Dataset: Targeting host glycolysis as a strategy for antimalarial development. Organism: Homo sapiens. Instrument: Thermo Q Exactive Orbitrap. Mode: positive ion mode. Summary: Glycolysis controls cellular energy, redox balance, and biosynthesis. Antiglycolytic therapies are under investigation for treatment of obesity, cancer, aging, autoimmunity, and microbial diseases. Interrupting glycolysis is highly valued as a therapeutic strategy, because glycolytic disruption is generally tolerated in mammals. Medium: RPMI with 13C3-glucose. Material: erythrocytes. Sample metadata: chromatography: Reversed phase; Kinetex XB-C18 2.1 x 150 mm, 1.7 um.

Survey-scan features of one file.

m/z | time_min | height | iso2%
332.832 | 1.09 | 1.8e5 | -
586.714 | 1.09 | 1.7e5 | -
464.860 | 1.09 | 1.6e5 | -
834.746 | 1.09 | 1.4e5 | -
750.786 | 1.09 | 1.4e5 | -
832.656 | 1.09 | 1.4e5 | -
196.857 | 1.09 | 1.3e5 | -
668.678 | 1.09 | 1.3e5 | -
612.719 | 1.09 | 1.2e5 | -
276.997 | 1.09 | 1.2e5 | -
764.669 | 1.09 | 1.1e5 | -
219.083 | 1.09 | 1.1e5 | -
235.057 | 1.10 | 2.9e5 | -
229.120 | 1.10 | 2.3e5 | -
153.100 | 1.10 | 2.3e5 | -
197.101 | 1.10 | 2.2e5 | -
126.921 | 1.10 | 1.9e5 | -
187.073 | 1.10 | 1.8e5 | -
284.137 | 1.10 | 1.5e5 | -
249.146 | 1.10 | 1.4e5 | -
514.781 | 1.10 | 1.2e5 | -
616.809 | 1.10 | 1.1e5 | -
359.000 | 1.11 | 2.5e5 | -
249.052 | 1.11 | 2.4e5 | -
166.951 | 1.11 | 2.1e5 | -
231.099 | 1.11 | 2.0e5 | -
542.731 | 1.11 | 2.0e5 | -
227.116 | 1.11 | 1.9e5 | -
255.063 | 1.11 | 1.8e5 | -
508.952 | 1.11 | 1.6e5 | -
265.120 | 1.11 | 1.6e5 | -
129.053 | 1.11 | 1.4e5 | -
460.768 | 1.11 | 1.4e5 | -
610.884 | 1.11 | 1.3e5 | -
594.910 | 1.11 | 1.2e5 | -
253.120 | 1.12 | 3.0e5 | -
822.878 | 1.12 | 3.0e5 | -
636.888 | 1.12 | 3.0e5 | -
672.927 | 1.12 | 2.9e5 | -
854.826 | 1.12 | 2.6e5 | -
374.974 | 1.12 | 2.6e5 | -
357.002 | 1.12 | 2.4e5 | -
524.926 | 1.12 | 2.3e5 | -
676.874 | 1.12 | 2.2e5 | -
772.863 | 1.12 | 2.1e5 | -
178.059 | 1.12 | 2.1e5 | -
588.965 | 1.12 | 1.9e5 | -
194.033 | 1.12 | 1.7e5 | -
390.948 | 1.12 | 1.7e5 | -
592.913 | 1.12 | 1.6e5 | -
138.032 | 1.12 | 1.6e5 | -
429.240 | 1.12 | 1.4e5 | -
245.115 | 1.12 | 1.4e5 | -
414.216 | 1.12 | 1.2e5 | -
175.056 | 1.12 | 1.2e5 | -
249.125 | 1.12 | 1.2e5 | -
189.053 | 1.13 | 2.1e5 | -
458.935 | 1.13 | 2.1e5 | -
246.182 | 1.13 | 2.0e5 | -
201.089 | 1.13 | 1.6e5 | -
388.950 | 1.14 | 2.7e5 | -
65.271 | 1.14 | 2.5e5 | -
226.105 | 1.15 | 2.7e5 | -
237.091 | 1.16 | 2.6e5 | -
393.142 | 1.16 | 2.2e5 | -
369.217 | 1.16 | 2.1e5 | -
369.250 | 1.16 | 2.0e5 | -
349.617 | 1.17 | 3.0e5 | -
157.134 | 1.17 | 2.7e5 | -
75.056 | 1.17 | 1.5e5 | -
330.582 | 1.18 | 3.0e5 | -
115.051 | 1.18 | 2.9e5 | -
195.175 | 1.18 | 2.9e5 | -
298.063 | 1.18 | 2.5e5 | -
205.082 | 1.18 | 2.4e5 | -
127.076 | 1.18 | 2.3e5 | -
207.175 | 1.18 | 1.9e5 | -
86.033 | 1.19 | 3.0e5 | -
97.029 | 1.19 | 2.4e5 | -
113.060 | 1.20 | 2.8e5 | -
129.091 | 1.20 | 2.6e5 | -
81.071 | 1.20 | 2.6e5 | -
99.045 | 1.20 | 2.6e5 | -
230.567 | 1.20 | 2.4e5 | -
126.055 | 1.20 | 2.2e5 | -
111.081 | 1.20 | 2.2e5 | -
154.990 | 1.39 | 2.8e5 | -
170.918 | 1.41 | 3.0e5 | -
230.965 | 1.42 | 2.0e5 | -
158.041 | 1.43 | 3.0e5 | -
177.007 | 1.43 | 2.2e5 | -
208.981 | 1.44 | 1.5e5 | -
117.103 | 1.46 | 2.7e5 | -
219.048 | 1.46 | 1.3e5 | -
65.002 | 1.51 | 1.4e5 | -
178.090 | 1.52 | 1.5e5 | -
224.128 | 1.52 | 1.3e5 | -
299.962 | 1.52 | 1.0e5 | -
213.915 | 1.53 | 2.7e5 | -
210.116 | 1.56 | 2.8e5 | -
457.841 | 1.56 | 2.4e5 | -
303.954 | 1.57 | 2.5e5 | -
204.000 | 1.57 | 2.5e5 | -
455.845 | 1.57 | 2.5e5 | -
349.054 | 1.58 | 7.1e4 | -
213.959 | 1.59 | 2.0e5 | -
193.954 | 1.59 | 1.8e5 | -
197.945 | 1.59 | 9.0e4 | -
244.913 | 1.59 | 7.3e4 | -
757.403 | 1.60 | 3.0e5 | -
159.076 | 1.60 | 2.1e5 | -
146.081 | 1.60 | 8.1e4 | -
189.124 | 1.60 | 7.1e4 | -
236.975 | 1.61 | 2.4e5 | -
157.044 | 1.61 | 1.4e5 | -
192.138 | 1.62 | 7.2e4 | -
797.211 | 1.64 | 2.4e5 | -
118.006 | 1.64 | 8.3e4 | -
255.963 | 1.64 | 7.0e4 | -
175.148 | 1.65 | 2.5e5 | -
229.142 | 1.65 | 2.4e5 | -
249.221 | 1.65 | 2.3e5 | -
163.133 | 1.65 | 2.0e5 | -
187.148 | 1.65 | 8.7e4 | -
203.931 | 1.66 | 2.9e5 | -
231.211 | 1.66 | 2.7e5 | -
207.159 | 1.66 | 2.5e5 | -
152.074 | 1.66 | 2.5e5 | -
191.978 | 1.66 | 2.3e5 | -
147.044 | 1.66 | 2.2e5 | -
183.085 | 1.66 | 2.0e5 | -
399.986 | 1.66 | 1.9e5 | -
397.987 | 1.66 | 1.9e5 | -
108.001 | 1.66 | 1.8e5 | -
108.081 | 1.66 | 1.8e5 | -
324.403 | 1.66 | 9.2e4 | -
142.086 | 1.66 | 7.2e4 | -
421.317 | 1.66 | 7.1e4 | -
211.170 | 1.67 | 3.0e5 | -
346.038 | 1.67 | 2.8e5 | -
362.010 | 1.67 | 2.6e5 | -
149.021 | 1.67 | 1.0e5 | -
205.928 | 1.67 | 9.9e4 | -
393.286 | 1.67 | 6.6e4 | -
98.513 | 1.68 | 3.0e5 | -
141.102 | 1.69 | 1.8e5 | -
324.217 | 1.69 | 1.6e5 | -
147.077 | 1.69 | 9.6e4 | -
354.097 | 1.69 | 9.6e4 | -
364.011 | 1.69 | 6.9e4 | -
424.052 | 1.69 | 6.4e4 | -
229.155 | 1.70 | 2.4e5 | -
174.954 | 1.70 | 1.9e5 | -
152.128 | 1.70 | 8.2e4 | -
107.071 | 1.70 | 7.2e4 | -
616.178 | 1.70 | 7.1e4 | -
372.102 | 1.71 | 2.7e5 | -
233.059 | 1.71 | 2.7e5 | -
301.141 | 1.71 | 2.6e5 | -
205.987 | 1.71 | 1.8e5 | -
110.105 | 1.71 | 1.6e5 | -
221.085 | 1.71 | 1.5e5 | -
247.206 | 1.72 | 2.1e5 | -
239.237 | 1.72 | 1.8e5 | -
211.962 | 1.72 | 1.8e5 | -
533.191 | 1.72 | 1.4e5 | -
350.102 | 1.72 | 7.0e4 | -
127.514 | 1.73 | 2.5e5 | -
221.973 | 1.73 | 2.0e5 | -
439.017 | 1.73 | 2.0e5 | -
110.021 | 1.73 | 1.8e5 | -
270.980 | 1.73 | 1.8e5 | -
355.070 | 1.73 | 1.7e5 | -
664.117 | 1.73 | 1.5e5 | -
173.092 | 1.73 | 1.5e5 | -
519.139 | 1.73 | 9.4e4 | -
205.159 | 1.73 | 8.8e4 | -
335.955 | 1.73 | 8.7e4 | -
183.102 | 1.73 | 7.3e4 | -
131.086 | 1.73 | 7.1e4 | -
462.146 | 1.73 | 6.7e4 | -
162.058 | 1.73 | 6.4e4 | -
180.984 | 1.74 | 2.9e5 | -
165.938 | 1.74 | 2.8e5 | -
79.055 | 1.74 | 2.0e5 | -
171.149 | 1.74 | 7.5e4 | -
308.109 | 1.75 | 2.6e5 | -
157.123 | 1.75 | 2.5e5 | -
257.941 | 1.75 | 1.9e5 | -
187.985 | 1.75 | 1.5e5 | -
135.928 | 1.75 | 7.3e4 | -
758.102 | 1.77 | 2.1e5 | -
275.009 | 1.77 | 1.9e5 | -
192.959 | 1.77 | 1.9e5 | -
315.006 | 1.77 | 1.7e5 | -
331.077 | 1.77 | 1.4e5 | -
117.006 | 1.77 | 1.1e5 | -
796.999 | 1.78 | 1.5e5 | -
230.959 | 1.78 | 1.4e5 | -
170.918 | 1.78 | 5.7e4 | -
